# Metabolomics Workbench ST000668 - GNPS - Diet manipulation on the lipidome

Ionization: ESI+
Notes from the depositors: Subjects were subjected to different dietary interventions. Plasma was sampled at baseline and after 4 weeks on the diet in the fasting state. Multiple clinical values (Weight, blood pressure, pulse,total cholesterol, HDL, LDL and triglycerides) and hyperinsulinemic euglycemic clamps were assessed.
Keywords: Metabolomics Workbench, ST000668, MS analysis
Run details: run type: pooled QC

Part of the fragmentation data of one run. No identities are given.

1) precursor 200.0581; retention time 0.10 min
LOW ABUNDANCE, below 8%: 71.9540, 117.0163, 126.8940, 150.0122, 158.9868, 176.9949, 195.0162, 200.0595
LESS ABUNDANT, 8-33%: 54.9832, 71.9493, 152.9992, 159.0183, 193.0630, 195.0073
ABUNDANT, above 33% of base peak: 56.9626, 98.9692, 116.9782, 134.9880, 139.9928, 158.0024, 176.0121, 177.0311, 195.0409

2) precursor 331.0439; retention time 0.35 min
LOW ABUNDANCE, below 8%: 149.0238, 287.0587
LESS ABUNDANT, 8-33%: 132.0739, 331.0451
ABUNDANT, above 33% of base peak: 162.1120

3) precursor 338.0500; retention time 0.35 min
LOW ABUNDANCE, below 8%: 132.0766, 162.0637, 243.0645, 305.0674
LESS ABUNDANT, 8-33%: 177.0452, 280.0942, 331.1969
ABUNDANT, above 33% of base peak: 162.1125

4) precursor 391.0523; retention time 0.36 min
LOW ABUNDANCE, below 8%: 80.9494, 96.9214, 156.8744
LESS ABUNDANT, 8-33%: 98.9178, 150.9725, 160.0326, 162.0506, 164.0244, 174.0179, 176.0059, 176.0662, 274.7939, 308.9188, 340.0444
ABUNDANT, above 33% of base peak: 134.9995, 162.1117, 272.7897, 280.0903, 331.0475, 331.2016

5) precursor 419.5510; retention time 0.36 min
LOW ABUNDANCE, below 8%: 112.8937, 196.8774, 274.9709, 277.2058, 287.0529, 390.7015
LESS ABUNDANT, 8-33%: 114.8956, 150.9750, 191.0388, 221.0171, 243.0630, 272.8127, 292.8869, 303.1427, 323.1046, 331.2031, 336.1375, 390.7133
ABUNDANT, above 33% of base peak: 135.0013, 149.0208, 162.0471, 162.1112, 176.0637, 272.7934, 274.7936, 280.0909, 331.0497, 390.9848

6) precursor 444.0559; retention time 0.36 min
LOW ABUNDANCE, below 8%: 136.9373, 201.0580, 243.0700, 263.9185
LESS ABUNDANT, 8-33%: 114.8928, 149.0187, 149.0347, 162.0503, 166.9507, 169.8899, 176.0647, 182.0557, 185.9718, 248.9772, 274.9628, 280.0915, 287.0458, 293.1019, 308.9103, 331.0583, 337.8942
ABUNDANT, above 33% of base peak: 135.0032, 162.1130, 272.7945, 331.0425, 331.2018, 390.7091

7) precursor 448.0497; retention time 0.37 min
LESS ABUNDANT, 8-33%: 135.0008, 139.9167, 154.8775, 162.0430, 174.0458, 176.0185, 176.0627, 210.1848, 221.0234, 261.9493, 274.7966, 274.9663, 331.2083, 361.9633, 391.1570, 419.2546
ABUNDANT, above 33% of base peak: 162.1124, 272.7959, 278.8934, 280.0928, 287.0529, 299.1456, 299.1530, 331.0454, 390.7030, 390.9848, 411.9680, 443.9018

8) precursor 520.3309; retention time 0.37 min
LESS ABUNDANT, 8-33%: 135.0254, 136.9400, 149.0356, 176.0087, 176.0859, 191.9827, 270.8221, 274.7856, 274.8188, 278.9004, 289.0507, 302.1176, 331.0670, 335.1162, 349.9836
ABUNDANT, above 33% of base peak: 135.0041, 162.1117, 221.0182, 226.0338, 272.7943, 279.9041, 280.0872, 331.0432, 390.7063, 390.9797, 443.9044, 444.3297, 520.3289

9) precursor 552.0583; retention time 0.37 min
LESS ABUNDANT, 8-33%: 112.8926, 133.0874, 162.0469, 202.9654, 233.0417, 250.9252, 256.8372, 344.0079, 390.9958, 503.2951
ABUNDANT, above 33% of base peak: 135.0082, 136.9381, 149.9899, 162.1123, 176.0649, 191.9820, 208.0124, 272.7942, 274.7880, 280.0949, 292.8752, 294.8730, 331.0394, 405.9679, 411.9680, 419.2199, 520.0037, 520.3347

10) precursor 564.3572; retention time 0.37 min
LESS ABUNDANT, 8-33%: 112.8939, 138.9379, 162.1118, 191.9799, 192.0402, 218.9427, 268.8342, 270.8249, 272.7936, 272.8260, 274.7908, 276.9017, 278.8990, 280.0925, 284.9702, 292.8736, 294.8696, 316.9163, 331.0432, 340.0652, 356.0508, 383.9622, 400.9071, 411.9675, 443.9130
ABUNDANT, above 33% of base peak: 136.9397, 300.9456, 520.3259

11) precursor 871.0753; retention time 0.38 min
LESS ABUNDANT, 8-33%: 262.9270, 276.8988, 382.9459, 424.7647, 426.9348, 448.8184, 508.7877, 508.9225, 524.7426, 554.8702, 563.9348, 564.9213, 592.9359, 772.7467
ABUNDANT, above 33% of base peak: 218.9426, 268.8300, 270.8275, 278.8969, 284.9767, 292.8738, 294.8706, 300.9451, 316.9183, 442.9055, 508.7625, 524.9085, 606.7454, 606.9103

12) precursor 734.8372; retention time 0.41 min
LESS ABUNDANT, 8-33%: 236.9131, 318.9179, 334.8925, 456.8825, 496.8938, 538.8812
ABUNDANT, above 33% of base peak: 218.9425, 234.9163, 284.9717, 292.8752, 300.9448, 316.9199, 332.8925, 398.9200, 464.9522, 472.8548, 480.9244, 482.9254, 498.8976, 546.9524, 554.8572, 562.9283, 570.8306, 578.9013, 580.9013, 678.8793, 726.9349, 734.8350

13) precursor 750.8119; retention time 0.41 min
LESS ABUNDANT, 8-33%: 234.9160, 318.9179, 332.8942, 398.9214, 414.8988, 456.8806, 464.9536, 480.9252, 488.8337, 496.8975, 498.8931, 546.9582, 562.9271, 578.8986, 580.9016, 636.8640, 652.8326, 678.8797
ABUNDANT, above 33% of base peak: 218.9418, 292.8741, 300.9464, 316.9185, 472.8537, 554.8564, 570.8305, 726.9343, 734.8343, 750.8096

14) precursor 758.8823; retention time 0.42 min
LESS ABUNDANT, 8-33%: 136.9387, 218.9421, 234.9165, 292.8754, 332.8928, 382.9496, 398.9235, 414.8949, 456.8821, 464.9514, 472.8524, 496.8974, 554.8569, 570.8323, 580.9011, 594.8752, 652.8340, 660.9048, 678.8762, 726.9335, 734.8368, 750.8113
ABUNDANT, above 33% of base peak: 300.9449, 316.9193, 480.9257, 562.9273, 578.9017, 758.8796

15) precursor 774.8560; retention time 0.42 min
LOW ABUNDANCE, below 8%: 284.9722, 292.8744, 382.9487, 464.9510, 472.8594, 554.8578, 570.8335, 734.8369, 750.8134
LESS ABUNDANT, 8-33%: 136.9398, 218.9422, 234.9163, 332.8934, 398.9220, 414.8968, 512.8721, 562.9276, 610.8472, 660.9025, 676.8812
ABUNDANT, above 33% of base peak: 300.9464, 316.9199, 480.9259, 496.8997, 578.9026, 594.8762, 758.8795, 774.8569

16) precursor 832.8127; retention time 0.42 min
LOW ABUNDANCE, below 8%: 456.8762, 464.9478, 472.8535, 636.8652
LESS ABUNDANT, 8-33%: 136.9389, 218.9425, 234.9162, 292.8748, 332.8951, 398.9226, 414.8966, 512.8726, 554.8652, 562.9307, 610.8531, 652.8348, 660.9036, 676.8778, 734.8412, 832.8152
ABUNDANT, above 33% of base peak: 300.9453, 316.9196, 480.9259, 496.8977, 578.9008, 594.8752, 758.8785, 774.8564

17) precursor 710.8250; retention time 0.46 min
LESS ABUNDANT, 8-33%: 136.9384, 176.8753, 236.9166, 284.9724, 292.8779, 318.9162, 332.8933, 334.8928, 382.9442, 414.8940, 425.1334, 438.8619, 464.9494, 480.9323, 512.8690, 514.8688, 562.9291, 570.8286, 594.8763, 596.8655, 693.0228
ABUNDANT, above 33% of base peak: 218.9433, 234.9168, 300.9436, 316.9200, 398.9218, 496.9019, 578.9005

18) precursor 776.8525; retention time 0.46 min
LESS ABUNDANT, 8-33%: 176.8777, 218.9444, 234.9179, 292.8755, 318.9212, 332.8956, 398.9211, 414.9003, 424.9582, 425.1250, 480.9268, 497.2530, 498.8989, 512.8633, 514.8746, 552.7952, 562.9238, 578.9020, 594.8690, 596.8718, 612.8541, 676.8804, 678.8896, 692.8414, 692.8621
ABUNDANT, above 33% of base peak: 300.9450, 316.9195, 496.8980

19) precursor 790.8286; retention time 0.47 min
LESS ABUNDANT, 8-33%: 220.9416, 283.0491, 292.8768, 334.8829, 414.8875, 416.8661, 425.1323, 498.8932, 512.8738, 514.8688, 562.9341, 570.8218, 596.8571, 650.7832, 776.9677
ABUNDANT, above 33% of base peak: 218.9454, 234.9177, 300.9452, 316.9189, 318.9200, 332.8910, 398.9242, 480.9210, 496.8962, 578.8965, 594.8756, 676.8735, 716.8137

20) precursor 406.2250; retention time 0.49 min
LOW ABUNDANCE, below 8%: 105.0719, 106.0730, 130.0620, 131.0537, 147.0646, 166.9502, 251.1061, 269.1335, 303.0288, 332.8918, 333.1664, 333.2020, 345.0878, 386.9764, 387.1204, 389.2134
LESS ABUNDANT, 8-33%: 121.0648, 122.0685, 234.9173, 302.0273, 347.1394, 387.2488, 406.2286
ABUNDANT, above 33% of base peak: 346.0191, 347.0216, 347.1847, 387.1797, 389.1888

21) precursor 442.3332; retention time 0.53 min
LOW ABUNDANCE, below 8%: 267.1221, 397.2042, 404.2063, 425.3117, 442.3372
LESS ABUNDANT, 8-33%: 119.0857, 135.0800, 281.1381, 432.2378
ABUNDANT, above 33% of base peak: 387.1805, 415.2111

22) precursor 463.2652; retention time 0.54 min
LOW ABUNDANCE, below 8%: 281.1380, 404.2036, 425.3165, 442.3383, 445.2945, 445.3233
ABUNDANT, above 33% of base peak: 387.1792, 415.2102, 432.2393, 445.2335, 463.2676

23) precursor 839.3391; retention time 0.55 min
LOW ABUNDANCE, below 8%: 521.3101
LESS ABUNDANT, 8-33%: 839.3419
ABUNDANT, above 33% of base peak: 425.1370, 453.1673

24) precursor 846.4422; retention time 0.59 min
LOW ABUNDANCE, below 8%: 135.0803, 579.3500
LESS ABUNDANT, 8-33%: 119.0857, 281.1388
ABUNDANT, above 33% of base peak: 415.2104, 432.2372, 846.4415

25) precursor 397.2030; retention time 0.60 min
LOW ABUNDANCE, below 8%: 115.0528, 159.0439, 173.0599, 397.2029
LESS ABUNDANT, 8-33%: 119.0855, 135.0444, 143.0480, 171.0426
ABUNDANT, above 33% of base peak: 201.0547, 286.1425

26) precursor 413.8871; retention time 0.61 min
LOW ABUNDANCE, below 8%: 119.0880, 135.0449, 155.0622, 159.0438, 171.0537, 285.2378
LESS ABUNDANT, 8-33%: 143.0487, 171.0444, 173.0585, 397.2008
ABUNDANT, above 33% of base peak: 201.0538, 286.1448

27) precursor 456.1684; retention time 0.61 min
LOW ABUNDANCE, below 8%: 119.0857, 120.0891, 135.0804, 136.0840, 282.1417, 283.1441, 286.1438
LESS ABUNDANT, 8-33%: 434.2449
ABUNDANT, above 33% of base peak: 417.2174, 456.1702

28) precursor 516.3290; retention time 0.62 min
LOW ABUNDANCE, below 8%: 283.1432, 286.1434
LESS ABUNDANT, 8-33%: 102.1283, 434.2452, 516.3309
ABUNDANT, above 33% of base peak: 417.2177, 456.1719

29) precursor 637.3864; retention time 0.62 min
LOW ABUNDANCE, below 8%: 233.1745, 283.1447, 286.1426, 291.2177, 581.4148
LESS ABUNDANT, 8-33%: 175.1322, 434.2451, 516.3327, 599.4351
ABUNDANT, above 33% of base peak: 417.2180, 456.1700, 616.4615, 637.3926

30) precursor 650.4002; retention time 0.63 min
LOW ABUNDANCE, below 8%: 119.0852, 434.2411
LESS ABUNDANT, 8-33%: 415.2079, 456.1710, 516.3279, 599.4400
ABUNDANT, above 33% of base peak: 219.1739, 417.2178, 616.4609, 637.3914, 650.4033

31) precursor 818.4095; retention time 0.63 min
LOW ABUNDANCE, below 8%: 135.0800, 281.1377, 516.3294, 599.4333
LESS ABUNDANT, 8-33%: 119.0854, 219.1738, 387.1802, 404.2061, 417.2158, 456.1680, 616.4612, 818.4149
ABUNDANT, above 33% of base peak: 415.2102, 432.2373, 637.3902, 650.4030

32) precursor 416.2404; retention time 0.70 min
LOW ABUNDANCE, below 8%: 136.0841, 282.1421
LESS ABUNDANT, 8-33%: 135.0806
ABUNDANT, above 33% of base peak: 119.0862, 120.0894

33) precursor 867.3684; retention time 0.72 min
LOW ABUNDANCE, below 8%: 451.7244, 454.0597, 454.2468, 454.3824, 454.7232, 454.8825
LESS ABUNDANT, 8-33%: 454.5582
ABUNDANT, above 33% of base peak: 453.1678, 867.3723

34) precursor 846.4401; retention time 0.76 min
LOW ABUNDANCE, below 8%: 281.1392
LESS ABUNDANT, 8-33%: 119.0862, 846.4436
ABUNDANT, above 33% of base peak: 415.2113, 432.2385

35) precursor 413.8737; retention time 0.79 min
LOW ABUNDANCE, below 8%: 88.1121, 115.0539, 134.0833, 145.0992, 147.1176, 151.0722, 157.1024, 311.2048, 312.1292, 372.0886, 379.2927
LESS ABUNDANT, 8-33%: 117.0711, 133.0646, 134.0705, 135.0793, 257.0576, 261.1146, 313.1235, 369.1862
ABUNDANT, above 33% of base peak: 119.0848, 263.1286, 397.1951

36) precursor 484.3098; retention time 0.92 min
LOW ABUNDANCE, below 8%: 88.1125, 119.0846, 135.0797, 389.3396, 398.2036
LESS ABUNDANT, 8-33%: 281.1378, 403.3585, 413.3404, 431.3497, 449.3604, 467.3726, 484.3047
ABUNDANT, above 33% of base peak: 415.2105

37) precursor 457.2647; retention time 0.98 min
LOW ABUNDANCE, below 8%: 88.1131, 156.1369, 157.1413, 259.0491, 323.1814, 337.2006, 376.3280, 386.3118, 397.2288, 415.1299, 415.2731
LESS ABUNDANT, 8-33%: 119.0847, 133.1004, 135.0807, 198.9902, 355.2144, 373.2254, 397.2613, 404.3188, 422.3331, 423.2398, 440.2672, 440.3447
ABUNDANT, above 33% of base peak: 59.0624, 161.1321

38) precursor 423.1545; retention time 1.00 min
LOW ABUNDANCE, below 8%: 133.1079, 157.0992, 161.1270, 173.0959, 183.1115, 187.0013, 245.2283, 397.2236, 414.2797
LESS ABUNDANT, 8-33%: 119.0872, 129.0538, 130.9384, 133.0641, 163.0729, 199.1069, 247.1294, 299.2592, 343.1322, 343.2068
ABUNDANT, above 33% of base peak: 135.0805, 263.1289, 397.2026, 414.2310, 423.1548

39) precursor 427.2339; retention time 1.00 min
LOW ABUNDANCE, below 8%: 159.1085, 159.1147, 171.1133, 173.0950, 181.1031, 187.0003, 199.1129, 343.2206, 343.7744, 406.1757
LESS ABUNDANT, 8-33%: 119.0863, 133.0653, 135.0800, 163.0738, 243.0650, 263.2466, 299.2583, 350.0945, 406.1582, 414.2347, 414.2835, 423.2037, 423.3344, 427.2354
ABUNDANT, above 33% of base peak: 59.0623, 263.1297, 397.2020, 423.1541

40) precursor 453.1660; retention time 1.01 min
LOW ABUNDANCE, below 8%: 133.0643, 263.1287, 397.2023, 414.2347, 430.2555, 437.3240
LESS ABUNDANT, 8-33%: 251.1278, 423.1556
ABUNDANT, above 33% of base peak: 437.1918, 453.1657

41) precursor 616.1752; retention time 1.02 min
LOW ABUNDANCE, below 8%: 261.1109, 455.1686, 457.2538, 460.2952, 500.3067
LESS ABUNDANT, 8-33%: 415.2113, 437.1908, 453.1637, 460.2660, 473.2632, 502.3144, 515.3055
ABUNDANT, above 33% of base peak: 184.0722, 518.3214, 616.1744

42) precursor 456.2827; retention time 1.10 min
LOW ABUNDANCE, below 8%: 133.0612, 149.0217, 159.1142, 191.0715, 209.0798, 219.0591, 230.2482, 233.0321, 279.1588, 337.1816, 344.2254, 344.2566, 344.3198, 355.0926, 355.2781, 397.2012
LESS ABUNDANT, 8-33%: 59.0620, 88.1122, 156.1380, 279.0953, 313.2330, 327.0751
ABUNDANT, above 33% of base peak: 321.2400, 372.3093, 456.2837

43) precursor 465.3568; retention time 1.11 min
LOW ABUNDANCE, below 8%: 133.0634, 135.1159, 159.1183, 187.1093, 209.0798, 219.0534, 230.2461, 263.1297, 327.1138, 327.2065, 344.1099, 344.3136, 403.3083, 405.1650, 421.3311, 439.3371, 456.3272, 457.2202
LESS ABUNDANT, 8-33%: 156.1379, 279.0941, 279.1561, 327.0763, 337.1787, 447.3463, 456.1709
ABUNDANT, above 33% of base peak: 321.2393, 372.3080, 456.2838

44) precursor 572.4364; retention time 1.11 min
LOW ABUNDANCE, below 8%: 209.0779, 219.0530, 279.2339, 313.2431, 327.1917, 385.3046, 429.3312, 456.1612, 456.2555, 465.2966, 465.3910, 519.3995, 537.4208
LESS ABUNDANT, 8-33%: 133.0861, 156.1369, 279.0939, 327.0761, 337.1769, 405.1664, 415.2515, 465.1794, 465.2298, 465.3577, 555.4048
ABUNDANT, above 33% of base peak: 321.2374, 372.3087, 456.2862, 572.4297

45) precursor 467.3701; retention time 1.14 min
LOW ABUNDANCE, below 8%: 157.0984, 173.1020, 199.1098, 207.1029, 219.1405, 291.2302, 333.2795, 405.1732, 422.1414, 431.3511, 442.3158
LESS ABUNDANT, 8-33%: 133.0624, 135.0793, 171.1145, 201.1233, 215.1420, 313.1183, 373.1843, 386.2075, 422.2212, 422.3216, 435.1788
ABUNDANT, above 33% of base peak: 263.1269, 274.2729, 397.1998, 435.1592, 442.2535

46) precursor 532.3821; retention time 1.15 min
LOW ABUNDANCE, below 8%: 274.2740, 397.2039, 435.1546, 515.3604
LESS ABUNDANT, 8-33%: 476.3106, 532.3888
ABUNDANT, above 33% of base peak: 184.0725, 494.3242

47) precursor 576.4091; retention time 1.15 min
LOW ABUNDANCE, below 8%: 435.1564, 476.3102, 484.3867, 515.3646, 532.2761
LESS ABUNDANT, 8-33%: 184.0720, 532.3863, 576.4130
ABUNDANT, above 33% of base peak: 494.3231

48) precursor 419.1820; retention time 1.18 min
LOW ABUNDANCE, below 8%: 130.9348, 205.0892, 255.1347, 267.1638
LESS ABUNDANT, 8-33%: 187.0007, 198.9942, 279.1595, 299.2576, 324.2211
ABUNDANT, above 33% of base peak: 149.0237, 301.1398, 419.1819

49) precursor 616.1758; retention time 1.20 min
LOW ABUNDANCE, below 8%: 520.3381, 550.3287, 557.1636
LESS ABUNDANT, 8-33%: 184.0724, 544.3373, 616.1745
ABUNDANT, above 33% of base peak: 568.3381

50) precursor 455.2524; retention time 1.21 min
LOW ABUNDANCE, below 8%: 133.0640, 134.0664, 149.0950, 161.0954, 172.1228, 199.1092, 339.2542
LESS ABUNDANT, 8-33%: 135.0791, 136.0843, 207.1005, 208.1045, 263.1278, 264.1285, 455.2536
ABUNDANT, above 33% of base peak: 59.0622, 397.1999, 398.2022, 398.3248

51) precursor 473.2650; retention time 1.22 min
LOW ABUNDANCE, below 8%: 207.1019, 208.1048, 264.1311, 285.2398, 398.2285, 415.3215, 450.3618, 455.1692
LESS ABUNDANT, 8-33%: 263.1252, 397.2005, 398.2033, 450.2954, 455.2505
ABUNDANT, above 33% of base peak: 59.0620, 184.0717, 398.3251, 468.3057, 473.2624
